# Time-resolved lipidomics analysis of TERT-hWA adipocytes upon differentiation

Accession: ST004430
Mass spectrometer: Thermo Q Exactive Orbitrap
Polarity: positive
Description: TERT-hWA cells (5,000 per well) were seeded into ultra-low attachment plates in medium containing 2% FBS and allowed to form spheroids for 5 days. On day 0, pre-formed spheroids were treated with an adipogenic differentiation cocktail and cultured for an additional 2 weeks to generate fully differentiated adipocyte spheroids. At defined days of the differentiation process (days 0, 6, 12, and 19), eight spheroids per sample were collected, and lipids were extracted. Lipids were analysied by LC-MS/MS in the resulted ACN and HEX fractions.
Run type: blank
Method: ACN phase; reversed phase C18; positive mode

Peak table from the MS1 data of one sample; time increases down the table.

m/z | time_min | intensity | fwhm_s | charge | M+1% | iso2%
400.9033 | 19.25 | 5.6e4 | 763 | - | - | -
346.0321 | 19.25 | 4.4e4 | 27 | - | - | -
628.1937 | 19.29 | 4.8e4 | 56 | - | - | -
351.1783 | 19.29 | 4.7e4 | 35 | - | - | -
368.2925 | 19.29 | 4.4e4 | 24 | - | - | -
301.1632 | 19.34 | 5.0e4 | 104 | - | - | -
538.1465 | 19.34 | 4.0e4 | 19 | - | - | -
462.1473 | 19.38 | 7.0e4 | 171 | - | - | -
283.1757 | 19.38 | 4.6e4 | 120 | - | - | -
315.1500 | 19.38 | 4.2e4 | 53 | - | - | -
339.2884 | 19.43 | 4.3e4 | 16 | - | - | -
381.3412 | 19.43 | 4.2e4 | 51 | - | - | -
349.2374 | 19.43 | 4.0e4 | 32 | - | - | -
635.8801 | 19.47 | 5.4e4 | 559 | - | - | -
310.2006 | 19.52 | 5.4e4 | 115 | - | - | -
407.2795 | 19.52 | 4.0e4 | 19 | - | - | -
825.6956 | 19.56 | 6.8e4 | 16 | - | - | -
321.2057 | 19.56 | 4.9e4 | 133 | - | - | -
665.4616 | 19.56 | 4.3e4 | 21 | - | - | -
672.5268 | 19.56 | 4.1e4 | 43 | - | - | -
694.8331 | 19.60 | 9.6e4 | 1085 | - | - | -
265.1050 | 19.60 | 4.9e4 | 165 | - | - | -
337.1625 | 19.60 | 4.8e4 | 48 | - | - | -
601.4722 | 19.60 | 4.0e4 | 53 | - | - | -
700.6283 | 19.65 | 1.3e5 | 19 | 1 | 51 | -
402.3583 | 19.65 | 5.4e4 | 144 | - | - | -
300.1138 | 19.65 | 5.2e4 | 232 | - | - | -
319.2846 | 19.65 | 4.2e4 | 21 | - | - | -
898.7912 | 19.69 | 1.1e5 | 32 | 1 | 63 | -
846.7560 | 19.69 | 6.7e4 | 16 | - | - | -
625.8502 | 19.69 | 5.1e4 | 157 | - | - | -
341.2673 | 19.69 | 4.2e4 | 24 | - | - | -
357.2041 | 19.69 | 4.1e4 | 32 | - | - | -
288.2255 | 19.69 | 3.9e4 | 27 | - | - | -
604.7908 | 19.74 | 6.2e4 | 368 | - | - | -
389.3465 | 19.74 | 4.9e4 | 389 | - | - | -
285.2427 | 19.78 | 4.8e4 | 48 | - | - | -
298.2459 | 19.78 | 4.2e4 | 16 | - | - | -
872.7713 | 19.83 | 1.1e5 | 16 | 1 | 57 | -
877.7265 | 19.83 | 1.1e5 | 21 | 1 | 83 | -
